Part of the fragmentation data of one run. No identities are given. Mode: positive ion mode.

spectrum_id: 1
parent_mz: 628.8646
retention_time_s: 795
masses: [158.9625, 220.9299, 221.9374, 226.9485, 268.8738, 288.9196, 288.9628, 350.8886, 356.9093, 424.9053]
heights: [193, 283, 58, 115, 59, 1000, 58, 124, 105, 57]

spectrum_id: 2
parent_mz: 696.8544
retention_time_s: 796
masses: [205.0797, 226.9488, 288.9190, 289.9225, 356.9045, 418.8615, 424.8966, 428.9210, 486.8722, 632.8022]
heights: [93, 340, 1000, 265, 124, 108, 208, 119, 148, 124]

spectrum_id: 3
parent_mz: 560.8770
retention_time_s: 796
masses: [158.9604, 194.9311, 220.9328, 226.9487, 288.9209, 289.9239, 298.1625, 318.8787, 358.8758, 418.8780]
heights: [276, 133, 873, 212, 1000, 262, 108, 115, 108, 157]

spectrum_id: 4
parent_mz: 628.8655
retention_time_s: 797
masses: [131.8929, 158.9625, 220.9295, 221.1493, 226.9491, 288.9211, 290.9116, 350.8957, 562.7875, 576.8113]
heights: [110, 232, 268, 118, 127, 1000, 110, 187, 127, 114]

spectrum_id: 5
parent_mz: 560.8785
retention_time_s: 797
masses: [158.9622, 220.9338, 226.9483, 240.8979, 288.9200, 290.9180, 304.8920, 330.9024, 422.8708, 430.8807]
heights: [143, 716, 325, 133, 1000, 193, 206, 143, 169, 159]

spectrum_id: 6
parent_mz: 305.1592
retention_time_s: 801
masses: [118.9094, 188.9079, 202.9076, 212.9164, 213.8689, 223.9506, 224.9401, 232.9261, 273.7534, 305.1602]
heights: [151, 192, 219, 175, 158, 209, 209, 158, 165, 1000]

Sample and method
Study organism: Scleractinia
MS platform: maXis
Preparation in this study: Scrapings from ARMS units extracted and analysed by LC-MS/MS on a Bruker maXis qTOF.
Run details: material: ARMS unit scrapings; method: maXis qTOF LC-MS; setting: coral reef with pH gradient, Papua New Guinea
Project: Papua New Guinea pH gradient ARMS
